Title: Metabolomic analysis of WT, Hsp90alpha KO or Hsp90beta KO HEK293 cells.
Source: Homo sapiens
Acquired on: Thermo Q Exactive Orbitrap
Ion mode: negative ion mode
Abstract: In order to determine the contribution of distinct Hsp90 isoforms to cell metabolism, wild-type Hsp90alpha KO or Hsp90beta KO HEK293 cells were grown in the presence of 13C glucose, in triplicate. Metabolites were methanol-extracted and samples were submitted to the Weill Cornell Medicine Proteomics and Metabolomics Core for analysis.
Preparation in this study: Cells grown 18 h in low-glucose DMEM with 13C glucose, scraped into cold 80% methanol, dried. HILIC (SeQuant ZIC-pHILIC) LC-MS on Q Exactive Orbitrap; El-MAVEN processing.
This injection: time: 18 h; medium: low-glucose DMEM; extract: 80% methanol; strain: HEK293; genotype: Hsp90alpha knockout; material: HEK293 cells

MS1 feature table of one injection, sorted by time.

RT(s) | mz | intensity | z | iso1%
693 | 78.959 | 3.6e5 | - | -
693 | 179.046 | 1.7e5 | - | -
693 | 129.092 | 1.7e5 | - | -
693 | 204.034 | 1.3e5 | - | -
693 | 255.057 | 1.0e5 | - | -
693 | 219.034 | 9.2e4 | - | -
693 | 214.033 | 8.9e4 | - | -
693 | 113.989 | 7.9e4 | - | -
693 | 75.604 | 6.4e4 | - | -
693 | 161.042 | 4.8e4 | - | -
693 | 294.051 | 4.5e4 | - | -
693 | 102.079 | 4.0e4 | - | -
693 | 122.033 | 3.6e4 | - | -
694 | 217.083 | 3.8e5 | - | -
694 | 245.097 | 3.6e5 | - | -
694 | 439.106 | 2.2e5 | - | -
694 | 455.068 | 1.4e5 | - | -
694 | 300.086 | 1.3e5 | - | -
694 | 213.017 | 1.2e5 | - | -
694 | 72.989 | 1.2e5 | - | -
694 | 270.102 | 9.3e4 | - | -
694 | 158.046 | 9.2e4 | - | -
694 | 254.053 | 8.4e4 | - | -
694 | 364.518 | 8.0e4 | - | -
694 | 254.088 | 7.9e4 | - | -
694 | 232.060 | 7.8e4 | - | -
694 | 106.092 | 4.9e4 | - | -
694 | 558.372 | 4.8e4 | - | -
694 | 168.788 | 4.6e4 | - | -
694 | 951.865 | 4.4e4 | - | -
696 | 283.264 | 3.2e5 | - | -
696 | 483.115 | 2.9e5 | - | -
696 | 125.024 | 2.7e5 | - | -
696 | 78.958 | 2.6e5 | - | -
696 | 78.959 | 2.6e5 | - | -
696 | 95.976 | 2.2e5 | - | -
696 | 277.033 | 1.7e5 | - | -
696 | 216.013 | 1.6e5 | - | -
696 | 532.118 | 1.5e5 | - | -
696 | 574.096 | 1.1e5 | - | -
